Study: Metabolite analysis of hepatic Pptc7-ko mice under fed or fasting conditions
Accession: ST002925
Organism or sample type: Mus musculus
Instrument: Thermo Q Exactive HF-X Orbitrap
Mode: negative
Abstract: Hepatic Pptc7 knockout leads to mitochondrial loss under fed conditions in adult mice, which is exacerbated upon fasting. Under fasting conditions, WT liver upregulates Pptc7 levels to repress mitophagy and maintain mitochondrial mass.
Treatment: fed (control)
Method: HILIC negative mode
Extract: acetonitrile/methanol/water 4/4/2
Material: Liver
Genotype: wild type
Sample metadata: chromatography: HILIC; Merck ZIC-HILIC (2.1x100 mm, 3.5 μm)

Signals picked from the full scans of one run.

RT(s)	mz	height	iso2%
629	116.0707	1.1e6	-
629	307.1146	5.8e5	-
630	207.0141	4.1e6	-
630	152.9855	2.5e6	-
630	154.8759	7.0e5	-
630	140.9076	5.6e5	-
630	208.9340	5.2e6	-
630	202.0715	4.7e6	-
630	310.9019	3.8e6	-
630	314.9302	2.0e6	-
630	210.9311	2.0e6	-
630	336.8985	1.6e6	-
630	233.9238	1.6e6	-
630	96.9751	1.3e6	-
630	165.0185	1.3e6	-
630	234.9211	1.2e6	-
630	228.9964	8.0e5	-
630	363.0979	7.8e5	-
630	311.9014	7.7e5	-
630	157.0107	6.9e5	-
630	161.9128	5.4e5	-
631	292.8914	2.9e6	-
631	292.9457	1.7e6	-
631	286.9118	1.6e6	-
631	245.0776	8.1e5	-
631	288.9088	7.3e5	-
631	430.8354	7.0e5	23
631	293.8908	6.5e5	-
631	370.8685	2.4e6	19
631	378.0975	1.2e6	-
631	187.8882	5.3e5	-
631	350.8603	5.1e5	53
632	216.9440	1.3e6	-
632	287.9815	7.4e5	-
633	199.0218	1.3e6	-
633	201.9962	1.0e6	-
633	116.9518	5.9e5	-
633	116.9946	1.8e6	-
633	170.0453	1.4e6	-
633	257.0277	5.6e5	-
634	144.0656	3.6e6	-
634	227.0227	1.2e6	-
634	116.9960	2.0e6	-
634	382.0997	1.1e6	-
634	171.0767	8.9e5	-
634	278.0127	7.6e5	-
635	291.0767	2.0e6	-
635	457.1697	1.8e6	-
635	335.0750	1.6e6	-
635	414.5465	7.6e5	-
635	231.0981	7.0e5	-
635	518.0995	5.9e5	-
635	242.0514	3.0e6	-
635	150.0334	1.5e6	-
635	346.1075	1.5e6	-
635	169.0069	1.4e6	-
635	215.0322	1.2e6	-
635	116.7082	6.0e5	-
636	113.0234	1.6e6	-
636	318.0762	9.4e5	-
636	260.0774	6.6e5	-
636	117.3285	5.5e5	-
636	130.0500	3.8e6	-
636	134.8937	3.5e6	-
636	376.1011	3.0e6	-
636	143.0339	5.9e5	-
636	225.0612	5.4e5	-
637	337.0774	2.6e6	-
637	281.9775	2.2e6	-
637	168.9804	1.9e6	-
637	305.0445	1.5e6	-
637	148.9904	1.0e6	-
637	270.1094	6.8e5	-
637	190.0148	5.5e5	-
637	222.0615	5.1e5	-
638	251.0033	4.8e6	-
638	195.9051	3.0e6	-
638	103.0390	2.6e6	-
638	87.0077	2.5e6	-
638	75.0077	2.3e6	-
638	580.0462	2.2e6	-
638	191.0190	1.9e6	-
638	328.9808	1.6e6	-
638	165.0396	1.5e6	-
638	348.0868	1.3e6	-
638	250.0069	1.2e6	-
638	310.1018	1.2e6	-
638	272.8831	1.2e6	-
638	321.0489	1.1e6	-
638	388.0454	1.1e6	-
638	399.0260	1.0e6	-
638	88.9870	9.6e5	-
638	418.0926	8.4e5	-
638	196.9026	8.2e5	-
638	246.9548	7.9e5	-
638	167.9964	7.8e5	-
638	485.1016	7.6e5	-
638	254.9814	6.6e5	-
638	152.9854	6.0e5	-
638	278.9813	5.8e5	-
638	137.9856	5.6e5	-
638	278.5284	5.3e5	-
638	287.8030	5.1e5	-
638	85.0284	5.3e6	-
638	392.5651	3.1e6	-
638	111.0077	1.5e6	-
638	636.0425	9.7e5	-
638	115.0390	7.3e5	-
638	605.1075	7.0e5	-
638	209.0297	6.4e5	-
638	347.0805	6.4e5	-
638	257.0336	5.7e5	-
639	389.5159	4.6e6	-
639	202.9776	2.2e6	-
639	350.5274	1.5e6	-
639	116.0343	1.0e6	-
639	762.0290	9.8e5	-
639	563.0676	8.5e5	-
639	166.0172	8.2e5	-
639	494.0471	6.6e5	-
639	152.0013	6.2e5	-
639	406.0013	3.1e6	-
639	138.9697	2.9e6	-
639	71.0127	2.4e6	-
639	229.0115	1.4e6	-
639	177.0396	1.3e6	-
639	124.9999	1.3e6	-
639	78.9580	5.9e5	-
640	163.0239	1.6e6	-
640	136.9903	2.6e6	-
640	304.7643	1.7e6	-
640	307.3969	1.6e6	-
640	935.1398	5.6e5	-
641	286.0936	1.1e6	-
641	202.0714	1.0e6	-
641	179.0454	6.6e5	-
641	357.1038	3.5e6	-
641	210.0877	3.2e6	-
641	305.7982	2.2e6	-
641	366.0433	1.9e6	-
641	260.0880	1.7e6	-
641	146.0450	1.1e6	-
641	153.0661	9.2e5	-
642	228.0986	3.7e6	-
642	131.0339	3.7e6	-
642	156.0292	3.6e6	-
642	143.0453	3.3e6	-
642	306.3601	2.6e6	-
642	112.0393	1.2e6	-
642	109.0397	6.6e5	-
642	171.0764	6.1e5	-
642	306.9825	6.0e5	-
642	115.0818	5.9e5	-
642	261.0722	5.7e5	-
642	635.1425	4.1e6	-
642	218.0665	2.3e6	-
642	177.0331	2.2e6	-
642	307.3869	1.5e6	-
642	304.7740	1.5e6	-
642	303.3568	1.0e6	-
642	410.0502	9.3e5	-
642	242.0777	9.2e5	-
642	304.4946	7.4e5	-
642	84.0444	6.8e5	-
642	310.0565	6.7e5	-
642	346.1512	6.5e5	-
643	306.4311	4.2e6	-
643	160.0065	3.2e6	-
643	146.0581	3.0e6	-
643	101.0710	2.2e6	-
643	307.6729	1.5e6	-
643	291.1316	1.2e6	-
643	303.6180	9.8e5	-
643	197.0560	8.7e5	-
643	308.5657	7.8e5	-
643	308.8330	7.2e5	-
643	262.0859	6.9e5	-
643	99.0553	6.6e5	-
643	184.1083	6.2e5	-
643	307.1784	5.8e5	-
643	76.5628	5.4e5	-
643	651.1099	5.2e5	-
644	344.0320	1.2e6	-
644	241.0491	7.7e5	-
644	133.1114	3.6e6	-
644	125.0346	6.4e5	-
644	87.0441	6.1e5	-
644	82.0287	5.1e5	-
645	161.0446	4.0e6	-
645	227.0643	2.7e6	-
645	412.5336	1.7e6	-
645	393.5408	1.1e6	-
645	319.0265	9.5e5	-
645	313.1128	8.1e5	-
645	158.9108	2.9e6	-
645	160.9105	2.6e6	-
645	133.0947	1.3e6	-
645	132.9329	1.3e6	-
645	253.0495	8.9e5	-
645	239.0340	7.5e5	-
